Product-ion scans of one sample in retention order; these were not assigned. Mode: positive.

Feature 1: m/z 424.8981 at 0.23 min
90.977;40,96.920;76,98.918;52,112.898;41,114.893;62,158.961;42,191.042;120,192.953;48,199.991;114,200.924;57,216.923;47,218.920;42,222.865;44,222.919;44,232.894;171,242.973;71,250.905;39,255.037;48,262.840;52,276.813;41,288.926;155,296.824;51,312.867;54,337.040;75,356.838;45,378.906;46,381.029;999,382.035;70

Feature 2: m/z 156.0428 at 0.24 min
83.062;40,96.922;48,110.069;100,112.054;64,118.919;40,130.057;56,156.042;999

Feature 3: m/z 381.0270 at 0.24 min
80.948;69,99.027;32,126.981;29,135.001;42,155.027;31,162.052;23,164.930;41,172.029;24,194.021;25,196.861;29,198.864;99,199.993;95,202.865;42,203.054;999,207.010;27,214.896;47,221.062;47,243.035;24,255.040;62,266.821;23,271.969;25,274.899;26,295.029;42,323.021;41,332.902;30,333.054;29,337.034;39,381.025;539

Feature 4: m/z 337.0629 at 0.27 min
132.001;16,138.050;12,146.018;18,160.035;13,164.028;13,175.045;7,178.009;19,190.008;12,191.042;8,203.077;40,204.026;119,217.059;14,219.027;5,221.049;11,221.094;18,233.056;17,247.067;21,261.050;6,265.063;6,278.054;6,279.057;76,280.061;8,291.050;7,293.071;14,337.063;999

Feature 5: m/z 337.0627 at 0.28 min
132.003;25,138.050;11,146.019;34,160.036;14,175.047;16,178.008;29,181.932;7,182.045;7,189.059;8,191.074;9,203.078;57,204.026;128,204.078;14,217.059;19,221.055;19,221.088;23,233.053;12,235.062;9,247.067;28,248.066;8,261.058;7,277.041;12,278.049;14,279.058;122,280.059;18,293.069;29,317.061;7,337.064;999

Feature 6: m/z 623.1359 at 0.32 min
225.056;47,243.067;35,245.935;29,269.045;33,269.941;28,287.056;103,305.067;51,329.958;34,331.049;999,331.951;32,332.051;90,333.054;87,337.061;44,349.057;84,391.974;29,393.967;64,413.977;45,455.986;62,475.990;56,477.990;78,540.005;224,558.013;84,623.136;432

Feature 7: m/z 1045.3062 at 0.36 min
160.062;39,293.099;999,294.101;92,295.102;38,315.081;221,316.084;29,331.048;21,585.198;100,586.193;28,607.171;36,623.141;48,915.232;24

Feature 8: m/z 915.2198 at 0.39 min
269.045;23,287.057;88,293.098;63,305.065;24,315.082;63,331.051;715,332.052;96,333.054;76,337.064;104,338.060;25,349.054;59,623.136;999,624.139;214,625.147;50,629.152;62,645.117;31

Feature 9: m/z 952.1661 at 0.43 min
111.855;36,199.070;49,293.096;165,294.073;54,315.082;999,316.082;197,317.084;66,337.023;60,375.014;39,448.167;41,519.991;67,565.351;39,585.196;41,647.082;45,660.084;369,660.310;60,660.974;45,661.084;881,662.075;178,663.105;36,664.090;56,952.173;82

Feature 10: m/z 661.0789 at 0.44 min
239.066;77,254.878;45,315.081;999,315.827;34,316.081;95,326.980;42,331.039;65,331.967;65,339.296;34,368.996;315,380.047;42,457.024;34,503.079;42,519.051;47,529.052;49,547.054;119,559.059;51,572.091;36,616.087;32,622.024;49,661.084;576

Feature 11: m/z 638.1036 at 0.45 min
132.064;24,160.060;182,161.066;31,234.010;37,247.093;36,293.098;999,294.105;236,297.171;62,303.028;24,315.076;100,331.023;27,347.020;36,349.015;136,351.964;28,353.037;27,462.138;22,584.356;53,593.055;31

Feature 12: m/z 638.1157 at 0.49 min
132.066;129,160.060;167,247.090;70,293.097;999,294.103;277,295.110;85,295.788;36,296.305;55,315.056;61,315.085;57,326.045;70,337.063;49,347.023;91,349.010;51,359.045;74,456.990;87,475.043;61,511.016;63,513.010;51

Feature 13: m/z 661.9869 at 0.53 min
195.042;89,203.862;74,207.073;54,217.089;101,288.933;52,315.079;999,317.085;74,336.941;99,367.096;89,367.159;59,368.994;121,370.008;72,375.009;57,386.992;54,393.960;101,395.966;67,429.058;72,456.218;62,474.025;74,474.076;59,478.000;59,533.038;76,557.063;74,560.949;62,591.980;96,622.034;661,639.097;54,659.980;187

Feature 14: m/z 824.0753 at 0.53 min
203.052;213,312.065;52,315.082;393,316.082;246,353.012;85,465.929;75,531.915;88,539.963;111,637.085;62,644.011;999,644.443;85,645.009;82,647.967;111,689.054;65,702.638;108,703.034;88,706.932;95,720.011;85,726.016;62,733.039;69,749.997;105,763.962;69,770.906;131

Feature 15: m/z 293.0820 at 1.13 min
88.040;55,132.066;291,147.039;115,160.060;999,161.069;100,182.992;115,190.980;55

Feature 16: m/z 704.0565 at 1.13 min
83.019;60,84.082;33,246.915;32,432.742;29,487.896;39,553.113;21,598.269;38,643.931;43,644.010;999,645.015;240,646.014;31

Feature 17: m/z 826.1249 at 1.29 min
161.022;54,188.068;108,188.918;58,203.053;112,205.098;299,206.109;85,209.080;124,269.937;62,420.016;52,455.986;54,457.983;54,494.952;52,496.877;54,541.056;66,558.030;79,621.961;70,622.033;999,623.034;243,624.027;56,644.021;124,648.067;83,701.963;149,714.780;85,722.770;77,731.682;58,737.977;54,739.916;68,809.750;83

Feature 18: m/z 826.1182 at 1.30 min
135.009;26,188.073;64,189.069;101,203.058;149,205.100;224,206.102;51,207.075;48,207.107;44,211.097;59,217.793;37,266.925;35,396.991;38,399.187;29,415.976;50,430.405;54,539.988;26,574.726;41,607.741;35,621.911;45,622.031;999,623.031;229,631.025;53,644.023;176,645.014;34,648.774;47,692.346;45,699.896;44,714.968;37

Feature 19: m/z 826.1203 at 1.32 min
188.072;177,203.059;54,205.099;523,208.105;78,227.086;78,507.009;50,514.905;63,534.933;41,557.570;93,558.017;164,602.062;45,611.009;63,622.030;999,622.819;71,623.038;143,624.046;52,624.993;65,643.065;58,644.009;337,645.021;69,672.995;63,701.808;67,747.028;48,767.393;67,769.403;45,779.928;43,798.948;65,818.737;45

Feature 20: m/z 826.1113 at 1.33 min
146.062;28,159.087;32,188.071;245,203.068;54,204.057;32,205.100;238,206.096;45,249.060;51,306.257;32,412.910;46,433.996;31,441.086;29,468.460;33,540.017;33,591.918;29,602.048;31,621.695;37,622.030;999,622.709;34,622.974;44,623.031;118,644.014;291,645.016;69,645.367;38,732.856;29,757.380;39,760.889;34,806.862;36

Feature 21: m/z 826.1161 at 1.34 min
146.063;29,188.073;115,190.076;29,202.098;78,203.051;37,205.099;390,206.107;34,207.105;51,243.941;47,394.931;29,424.415;38,455.983;30,461.937;59,540.014;50,551.969;32,621.949;74,622.027;999,623.029;228,624.027;58,643.909;39,644.011;396,645.025;63,666.980;34,686.822;42,721.925;50,735.695;45,773.936;45,805.970;38

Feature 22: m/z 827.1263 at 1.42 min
115.052;43,188.076;156,203.057;37,204.064;71,205.042;36,205.101;243,206.100;43,209.082;50,265.942;40,290.979;30,291.943;49,350.948;49,414.978;50,478.979;34,531.093;40,540.009;37,541.020;44,621.927;29,622.034;999,623.035;235,641.086;49,643.996;117,644.045;51,658.929;41,706.019;43,714.204;31,722.738;31,723.191;30

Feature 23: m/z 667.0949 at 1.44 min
107.969;34,175.031;36,232.916;36,249.062;49,256.865;30,261.897;28,274.929;33,284.955;31,393.973;75,442.841;43,449.010;61,452.086;36,477.993;123,484.911;30,521.978;59,528.928;39,539.990;38,555.020;61,560.387;52,621.930;54,622.031;999,622.990;62,623.027;320,624.989;52

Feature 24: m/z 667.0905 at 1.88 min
175.035;71,185.191;38,268.919;48,269.944;42,281.016;71,291.941;50,331.955;38,374.043;71,390.883;40,408.701;50,414.834;51,414.957;48,416.847;55,451.004;34,481.470;63,495.950;38,519.902;38,530.837;50,539.997;95,558.033;95,561.787;67,621.874;36,622.028;999,623.043;118,624.028;111,633.075;36,646.723;31

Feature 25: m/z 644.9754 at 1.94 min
132.992;540,295.196;839,319.220;699,396.928;459,398.899;759,417.237;440,422.785;659,529.925;519,531.819;559,539.779;360,644.969;999

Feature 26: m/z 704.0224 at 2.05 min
86.093;55,132.986;41,384.952;46,387.982;49,464.994;22,477.996;41,514.828;52,522.249;51,528.880;46,542.830;38,575.787;36,589.186;41,602.031;105,633.745;28,643.861;32,644.011;999,644.713;31,645.015;307,646.012;35,659.084;28,659.971;36,674.762;27,677.856;36,696.110;29

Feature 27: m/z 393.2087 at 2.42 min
90.975;51,121.102;61,165.023;53,177.092;59,185.048;51,232.934;51,271.926;34,333.160;63,350.944;69,352.887;61,353.226;69,356.109;59,373.103;51,390.743;32,393.210;999

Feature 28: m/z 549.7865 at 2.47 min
110.070;87,113.021;53,159.092;112,169.078;72,178.060;42,182.086;50,200.962;74,214.934;109,216.102;188,288.117;52,298.151;68,312.150;42,325.157;44,339.104;68,345.005;70,357.169;92,444.893;46,454.161;53,456.186;68,473.263;90,482.233;55,515.000;42,518.506;46,525.765;70,529.200;41,542.327;70,543.779;88,549.785;999

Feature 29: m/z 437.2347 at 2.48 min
123.119;34,172.950;21,197.999;33,201.107;30,220.106;39,235.163;36,263.163;31,273.124;20,284.971;18,310.900;29,319.054;40,339.005;28,355.016;40,368.963;34,369.985;18,395.971;27,437.235;999

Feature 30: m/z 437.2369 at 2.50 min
220.106;88,226.127;44,232.994;111,235.151;60,236.153;48,247.092;36,250.881;35,253.078;51,258.147;41,273.991;59,292.946;40,297.026;48,300.969;35,378.243;41,388.206;29,392.940;43,394.261;41,394.972;28,433.077;47,437.236;999

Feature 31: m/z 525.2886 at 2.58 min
113.056;29,204.122;18,217.146;25,222.229;19,263.098;20,295.192;25,298.932;21,314.996;14,316.153;16,398.022;14,400.971;12,403.041;13,406.807;23,410.798;12,420.856;16,428.957;13,430.956;15,442.942;16,457.808;15,484.895;14,488.005;21,523.166;15,525.291;999

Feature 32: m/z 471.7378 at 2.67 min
86.096;999,110.073;163,132.104;323,159.089;55,165.054;52,171.892;67,201.120;50,245.156;55,245.189;171,285.128;57,296.142;83,297.153;60,306.128;148,307.118;65,316.140;53,320.180;53,324.144;72,348.163;63,349.149;55,366.027;52,381.973;52,383.191;63,395.199;60,406.179;65,406.691;55,418.076;58,447.721;70,450.255;62

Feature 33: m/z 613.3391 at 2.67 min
151.892;25,205.078;28,354.943;19,379.104;25,384.675;45,416.873;29,432.920;38,450.295;29,476.858;22,496.588;33,499.017;24,508.888;22,520.876;28,526.967;23,557.743;22,610.399;19,610.905;27,613.340;999

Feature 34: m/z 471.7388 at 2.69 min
86.094;999,113.068;104,132.046;170,132.101;802,159.092;97,165.078;104,243.945;104,245.191;284,253.053;104,290.951;130,295.976;84,324.150;150,326.951;97,333.231;94,341.145;114,349.654;134,359.897;104,375.149;127,378.860;107,384.903;117,407.052;84,413.103;104,422.845;80,444.932;107,448.502;84,453.348;184,454.186;110,471.737;154

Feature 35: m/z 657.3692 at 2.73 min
158.973;138,226.949;91,260.097;70,302.930;50,302.981;138,318.887;81,333.965;81,342.006;50,368.944;102,377.157;60,393.215;52,404.152;52,432.108;63,454.924;70,464.252;68,473.871;76,490.927;50,506.236;78,516.182;76,521.997;63,536.920;52,577.422;86,586.024;86,596.904;52,617.635;136,641.009;97,642.171;130,657.366;999

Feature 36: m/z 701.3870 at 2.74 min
84.045;46,143.052;25,204.979;42,380.891;37,390.902;28,390.947;43,400.947;35,464.929;24,465.125;29,468.035;29,496.226;32,514.889;34,518.874;31,542.255;34,547.131;35,564.747;37,580.963;39,600.795;27,624.034;35,643.926;26,644.008;999,645.011;167,646.037;27,655.329;39,667.222;29,698.438;28,699.815;33,701.391;645

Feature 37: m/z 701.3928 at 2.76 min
237.123;38,367.175;64,371.967;58,430.924;53,468.771;54,488.884;49,495.014;29,516.186;47,518.762;38,540.198;35,542.233;31,558.977;40,577.040;31,601.888;41,620.939;42,622.984;29,643.901;38,644.012;999,645.015;128,646.018;45,670.395;38,676.306;32,695.343;37,697.427;31,698.285;32,698.435;40,699.394;29,701.388;601

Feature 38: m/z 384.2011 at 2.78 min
86.099;77,133.086;62,150.995;92,188.105;79,198.911;69,216.991;69,247.090;105,250.914;39,264.963;51,270.997;75,301.085;79,302.871;69,314.941;71,324.148;39,325.106;49,339.029;49,341.070;86,384.205;999

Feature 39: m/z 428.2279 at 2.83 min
89.060;140,137.059;40,210.125;97,221.140;90,226.885;55,233.038;64,233.150;50,253.090;66,272.935;44,279.055;68,299.142;61,325.176;75,333.014;46,358.905;53,405.037;79,417.238;81,428.231;999

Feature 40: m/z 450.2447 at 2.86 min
144.077;71,261.129;54,279.041;34,298.024;56,299.139;49,342.992;69,346.167;47,348.935;52,350.926;88,391.241;69,399.144;62,407.818;45,411.355;82,439.764;67,447.218;45,450.244;999

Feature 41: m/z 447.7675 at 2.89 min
87.045;317,89.062;742,102.068;317,124.078;227,128.068;251,133.087;706,134.089;239,147.118;377,156.108;257,166.098;730,175.098;245,177.116;999,190.099;275,197.034;245,199.125;544,232.133;455,247.008;269,252.137;239,345.977;221,346.376;239,354.213;227,378.979;221,386.906;221,389.276;245,405.951;221,412.296;275,421.139;287,422.651;227

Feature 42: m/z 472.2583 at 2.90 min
89.062;87,116.068;56,142.935;63,166.086;80,171.913;49,185.002;59,227.100;63,231.168;68,231.961;56,247.056;51,289.954;103,297.065;75,299.105;87,302.004;72,304.858;56,315.000;91,326.880;51,368.037;42,372.128;54,390.007;47,412.695;63,413.095;91,419.941;72,432.223;63,447.127;44,452.758;51,472.261;999

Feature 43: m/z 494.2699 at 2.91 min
89.059;106,133.084;108,245.097;54,255.087;123,273.083;91,285.020;51,317.054;66,321.128;100,340.837;83,352.764;71,357.147;71,359.029;91,364.961;91,365.239;106,372.971;114,374.966;94,405.953;126,408.087;86,408.834;106,411.196;114,425.239;57,431.106;57,443.086;91,459.069;60,460.974;120,494.269;999

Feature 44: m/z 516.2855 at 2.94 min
89.060;80,166.935;62,181.055;46,246.994;53,247.134;106,253.966;80,263.983;82,282.168;55,283.077;60,321.189;49,324.059;40,326.998;44,331.128;46,339.092;77,342.109;73,378.879;82,398.894;38,408.807;97,418.897;69,418.947;57,430.905;71,451.032;84,472.154;66,497.159;49,513.807;77,516.283;999

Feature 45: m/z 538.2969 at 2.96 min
89.058;104,144.077;135,218.950;86,298.819;69,315.169;75,345.202;69,352.108;83,364.882;46,371.071;55,402.919;144,413.129;66,431.205;63,435.053;104,444.075;101,458.864;72,480.805;89,480.974;63,509.111;60,535.758;83,536.300;92,538.296;999

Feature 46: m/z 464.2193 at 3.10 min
133.092;11,134.098;11,135.078;14,177.110;13,187.110;12,193.091;13,211.121;43,221.140;11,251.119;13,258.922;11,285.175;11,288.156;54,295.011;13,297.123;273,298.119;47,299.131;23,310.906;12,317.157;25,318.968;13,327.096;13,330.166;15,331.159;12,332.173;14,340.868;13,375.155;17,376.026;11,398.859;13,464.219;999

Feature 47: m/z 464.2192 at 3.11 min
131.005;16,147.116;13,181.108;15,197.108;12,237.098;22,239.114;14,255.084;13,270.121;18,271.111;22,288.104;13,288.160;21,297.125;189,298.134;36,303.137;16,311.150;13,317.152;23,331.019;18,332.171;19,342.160;14,344.179;15,369.903;18,375.677;14,398.909;15,404.195;38,405.200;14,412.275;14,447.020;17,464.218;999

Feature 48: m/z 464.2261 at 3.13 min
156.063;50,203.061;50,210.068;50,210.116;56,210.925;85,220.942;71,269.119;50,276.788;69,287.165;69,297.127;368,298.132;139,299.144;58,300.914;67,316.139;71,316.906;58,318.160;48,322.975;77,330.234;81,345.126;64,356.096;69,386.188;66,400.946;50,404.199;60,442.143;64,443.229;56,449.824;62,459.679;56,464.220;999

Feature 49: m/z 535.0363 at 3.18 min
170.058;84,183.949;212,187.064;75,276.966;46,293.962;212,295.953;110,302.999;174,303.997;70,313.989;78,325.208;93,347.966;380,348.974;421,350.972;58,350.994;78,358.133;78,390.815;84,392.782;96,406.786;52,440.840;70,453.735;64,457.050;67,457.119;84,457.937;55,471.816;58,488.653;46,493.962;49,511.768;52,535.033;999

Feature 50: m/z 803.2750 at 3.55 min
86.096;436,87.097;218,120.081;999,130.068;229,159.091;444,243.133;201,245.084;199,249.166;240,258.115;254,613.918;281,683.854;218,730.065;254,741.472;262,746.121;204,757.849;232,771.048;210,778.294;215,781.397;226,782.221;281,785.400;262,786.387;292,791.075;273,793.161;210,795.077;260,795.500;218,796.510;306,798.198;215,800.103;260

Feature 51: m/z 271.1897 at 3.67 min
135.113;47,241.098;42,252.203;37,255.161;76,256.270;47,271.191;999

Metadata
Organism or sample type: Homo sapiens
Mass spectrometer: maXis
Preparation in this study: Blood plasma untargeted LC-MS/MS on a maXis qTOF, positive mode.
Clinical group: after antibiotics
Time: 060 min after dosing
Treatment: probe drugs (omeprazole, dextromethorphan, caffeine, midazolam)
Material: blood plasma
Method: LC-MS/MS positive mode maXis
Study: INN - Drug Metabolism Blood
MassIVE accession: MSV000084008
